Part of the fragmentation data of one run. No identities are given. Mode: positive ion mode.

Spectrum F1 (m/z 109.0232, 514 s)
72.9380 / 3
77.9996 / 4
86.0072 / 9
87.0049 / 100
96.0101 / 33

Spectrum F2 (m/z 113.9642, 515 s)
62.0246 / 3
71.0300 / 100
72.9381 / 5
80.0353 / 44
89.0405 / 2
90.9485 / 3
100.0252 / 2

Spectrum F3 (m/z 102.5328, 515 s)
56.9655 / 100
61.0402 / 10
79.0183 / 22
88.0236 / 39
97.0288 / 3

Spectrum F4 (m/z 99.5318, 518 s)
56.9656 / 21
57.0456 / 100

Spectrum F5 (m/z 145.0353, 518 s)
60.9585 / 3
62.9298 / 7
81.0149 / 11
84.9603 / 11
90.0201 / 14
97.0081 / 9
102.9708 / 3
121.9664 / 36
122.0194 / 100
145.0354 / 3

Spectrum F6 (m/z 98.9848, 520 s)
56.9656 / 14
57.0456 / 68
87.0044 / 3
98.9847 / 100

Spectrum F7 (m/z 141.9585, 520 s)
56.9656 / 19
70.0132 / 7
79.0185 / 83
88.0237 / 100
97.0289 / 10

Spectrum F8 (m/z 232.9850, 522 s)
125.9359 / 11
153.0286 / 100
154.0319 / 4
232.9853 / 29

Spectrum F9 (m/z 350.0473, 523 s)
181.0171 / 16
199.0280 / 68
217.0386 / 19
244.9786 / 11
262.9899 / 82
263.9933 / 5
281.0005 / 100
282.0037 / 5
299.0111 / 9
304.0165 / 4

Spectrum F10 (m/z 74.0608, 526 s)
50.3834 / 1
54.6929 / 1
56.0504 / 48
57.0344 / 4
57.0537 / 1
62.0209 / 1
74.0608 / 100

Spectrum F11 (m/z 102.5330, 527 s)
56.9657 / 100
61.0405 / 12
79.0187 / 25
88.0238 / 33
97.0288 / 5

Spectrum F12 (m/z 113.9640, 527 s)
62.0246 / 4
71.0299 / 100
72.9379 / 4
80.0351 / 48
90.9483 / 2
100.0249 / 3

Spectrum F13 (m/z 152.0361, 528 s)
70.9426 / 21
87.0048 / 57
88.0049 / 61
88.0239 / 26
97.0102 / 100
97.0291 / 16
98.0078 / 22
111.9687 / 27
128.0196 / 16
129.9795 / 29

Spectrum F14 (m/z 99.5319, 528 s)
56.9657 / 17
57.0457 / 100

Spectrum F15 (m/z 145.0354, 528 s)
60.9585 / 3
62.9299 / 9
81.0150 / 11
84.9603 / 8
90.0202 / 15
97.0082 / 10
121.9665 / 42
122.0196 / 100
123.0232 / 3
145.0354 / 3

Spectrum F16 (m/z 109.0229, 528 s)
72.9378 / 3
77.9993 / 3
86.0070 / 7
87.0047 / 100
95.0122 / 2
96.0099 / 29

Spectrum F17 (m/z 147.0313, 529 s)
64.9282 / 11
92.0191 / 4
97.0085 / 7
102.9904 / 3
122.0200 / 8
123.0235 / 3
123.9650 / 56
124.0155 / 100
142.0260 / 25
147.0317 / 4

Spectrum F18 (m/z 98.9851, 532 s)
56.9658 / 18
57.0457 / 55
96.9975 / 3
98.9850 / 100

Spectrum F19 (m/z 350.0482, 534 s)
181.0171 / 14
199.0279 / 58
201.0452 / 3
217.0383 / 18
244.9794 / 9
262.9896 / 70
281.0003 / 100
282.0025 / 5
286.0068 / 3
299.0109 / 7

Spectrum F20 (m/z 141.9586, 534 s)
56.9656 / 19
70.0133 / 8
79.0185 / 84
88.0237 / 100
97.0290 / 8

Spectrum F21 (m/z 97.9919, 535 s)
56.0503 / 43
56.9657 / 51
57.0456 / 100
87.0045 / 12

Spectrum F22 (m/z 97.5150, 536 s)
56.0504 / 97
56.9656 / 100
62.9172 / 4
87.0046 / 9

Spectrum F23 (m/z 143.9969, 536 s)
56.9656 / 24
62.9299 / 3
70.0132 / 9
79.0185 / 92
84.9603 / 5
88.0238 / 100
90.0201 / 3
97.0290 / 8
121.9664 / 11
122.0195 / 20

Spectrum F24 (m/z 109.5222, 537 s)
72.9378 / 4
77.9990 / 4
86.0070 / 4
87.0047 / 100
96.0099 / 29

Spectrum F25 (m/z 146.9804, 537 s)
64.9281 / 12
83.0136 / 4
92.0187 / 6
97.0082 / 6
119.0497 / 5
122.0197 / 8
123.0232 / 3
123.9647 / 52
124.0152 / 100
142.0257 / 27

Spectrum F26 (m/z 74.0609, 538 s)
56.0504 / 52
57.0343 / 4
58.0293 / 1
74.0608 / 100

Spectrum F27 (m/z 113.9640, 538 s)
62.0244 / 3
71.0299 / 100
72.9378 / 3
80.0351 / 44
90.9484 / 3
100.0247 / 3

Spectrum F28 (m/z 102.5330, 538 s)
56.9657 / 100
60.0453 / 3
61.0406 / 12
79.0186 / 28
88.0238 / 37
97.0289 / 3

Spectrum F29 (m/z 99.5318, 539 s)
56.9657 / 6
57.0456 / 100
83.0139 / 5

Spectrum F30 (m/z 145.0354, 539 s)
60.9586 / 4
62.9300 / 10
81.0151 / 13
84.9605 / 10
89.0219 / 3
90.0203 / 18
97.0083 / 9
121.9666 / 48
122.0197 / 100
145.0358 / 3

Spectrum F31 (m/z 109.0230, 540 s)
72.9380 / 3
77.9991 / 3
86.0072 / 7
87.0048 / 100
90.9484 / 2
96.0100 / 30

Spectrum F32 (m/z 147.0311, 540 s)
64.9283 / 11
92.0189 / 3
97.0081 / 6
122.0199 / 7
123.9649 / 52
124.0154 / 100
142.0260 / 28
147.0315 / 6

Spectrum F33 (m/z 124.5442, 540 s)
56.9658 / 5
58.9618 / 8
60.9587 / 46
72.0095 / 4
80.0167 / 7
81.0151 / 66
88.0238 / 4
89.0220 / 12
90.0204 / 100
99.0256 / 13

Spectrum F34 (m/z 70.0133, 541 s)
56.6278 / 90
59.8879 / 100
62.2737 / 88
65.4638 / 100

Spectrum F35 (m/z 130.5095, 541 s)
77.9994 / 4
86.0072 / 3
87.0048 / 100
88.0050 / 11
88.0239 / 3
96.0100 / 19
97.0102 / 14
113.9643 / 14

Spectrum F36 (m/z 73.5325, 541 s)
56.0505 / 100
57.0344 / 8

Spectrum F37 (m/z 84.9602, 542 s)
56.0504 / 100
56.9657 / 28
67.0551 / 15
68.0252 / 17
84.9606 / 17

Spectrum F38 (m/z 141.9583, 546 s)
56.9656 / 21
70.0131 / 9
79.0184 / 83
88.0236 / 100
97.0288 / 9

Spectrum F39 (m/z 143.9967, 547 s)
56.9656 / 23
62.9298 / 2
70.0131 / 8
79.0185 / 88
84.9602 / 5
88.0237 / 100
90.0200 / 2
97.0288 / 7
121.9663 / 11
122.0193 / 18

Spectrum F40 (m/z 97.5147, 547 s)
56.0501 / 100
56.9655 / 67
57.0454 / 7
87.0042 / 4

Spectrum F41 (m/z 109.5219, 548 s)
72.9379 / 4
77.9993 / 3
86.0070 / 4
87.0047 / 100
90.9485 / 2
96.0099 / 32

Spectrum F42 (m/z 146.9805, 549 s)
64.9281 / 13
92.0189 / 7
97.0081 / 7
102.9898 / 4
122.0194 / 7
123.0229 / 3
123.9647 / 61
124.0152 / 100
142.0257 / 27

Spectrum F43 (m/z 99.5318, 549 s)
56.9656 / 7
57.0456 / 100

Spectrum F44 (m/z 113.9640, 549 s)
62.0246 / 4
71.0299 / 100
72.9379 / 3
80.0351 / 47
100.0249 / 3

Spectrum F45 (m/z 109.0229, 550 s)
72.9378 / 4
77.9993 / 4
86.0072 / 8
87.0048 / 100
95.0123 / 2
96.0099 / 32

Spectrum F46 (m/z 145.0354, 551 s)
60.9586 / 4
62.9300 / 14
81.0151 / 16
84.9604 / 8
85.0404 / 3
90.0203 / 20
97.0082 / 10
121.9666 / 63
122.0197 / 100
145.0355 / 3

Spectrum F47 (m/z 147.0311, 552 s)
64.9281 / 12
83.0135 / 5
92.0188 / 6
97.0082 / 7
111.9952 / 3
122.0197 / 8
123.9647 / 61
124.0153 / 100
142.0257 / 27
147.0311 / 6

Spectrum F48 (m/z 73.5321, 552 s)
56.0502 / 100
57.0342 / 8

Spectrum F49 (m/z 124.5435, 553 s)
56.9655 / 7
58.9615 / 8
60.9583 / 54
72.0093 / 6
80.0162 / 9
81.0147 / 71
84.0448 / 5
89.0215 / 10
90.0199 / 100
99.0250 / 10

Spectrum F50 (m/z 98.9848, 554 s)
54.9035 / 3
56.9655 / 12
57.0456 / 62
87.0049 / 6
98.9847 / 100

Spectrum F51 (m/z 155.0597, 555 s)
72.9378 / 66
90.9482 / 48
108.9587 / 13
109.1015 / 9
113.9640 / 97
114.9655 / 3
131.9744 / 100
132.9767 / 3

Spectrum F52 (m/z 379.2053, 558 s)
85.0109 / 6
145.0755 / 14
146.0934 / 60
147.0977 / 7
176.1260 / 34
220.1162 / 100
328.8471 / 7

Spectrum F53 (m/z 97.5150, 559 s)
56.0504 / 100
56.9657 / 57
57.0456 / 6
87.0047 / 7

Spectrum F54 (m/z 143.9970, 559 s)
56.9657 / 24
62.9300 / 2
70.0133 / 9
79.0186 / 93
84.9604 / 3
88.0238 / 100
90.0201 / 3
97.0290 / 8
121.9665 / 12
122.0196 / 14

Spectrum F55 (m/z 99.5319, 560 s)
57.0456 / 100
65.5608 / 4

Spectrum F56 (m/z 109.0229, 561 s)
72.9379 / 4
77.9992 / 3
86.0071 / 8
87.0047 / 100
95.0123 / 2
96.0099 / 30

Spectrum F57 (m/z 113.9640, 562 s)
62.0246 / 3
71.0299 / 100
72.9380 / 3
80.0351 / 43
91.0018 / 2
100.0249 / 3

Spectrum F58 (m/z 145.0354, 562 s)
60.9586 / 5
62.9300 / 16
81.0150 / 15
84.9604 / 8
89.0218 / 3
90.0203 / 22
97.0083 / 9
121.9666 / 71
122.0196 / 100
145.0352 / 4

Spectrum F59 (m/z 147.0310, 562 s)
64.9282 / 15
83.0136 / 4
92.0188 / 7
97.0081 / 5
122.0197 / 7
123.9647 / 73
124.0152 / 100
142.0257 / 28
147.0312 / 7

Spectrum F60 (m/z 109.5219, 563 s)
72.9379 / 4
77.9994 / 4
86.0071 / 5
87.0047 / 100
96.0099 / 34

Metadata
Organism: Equus caballus
This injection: material: blood plasma; method: dd-MS2 acquisition
Dataset: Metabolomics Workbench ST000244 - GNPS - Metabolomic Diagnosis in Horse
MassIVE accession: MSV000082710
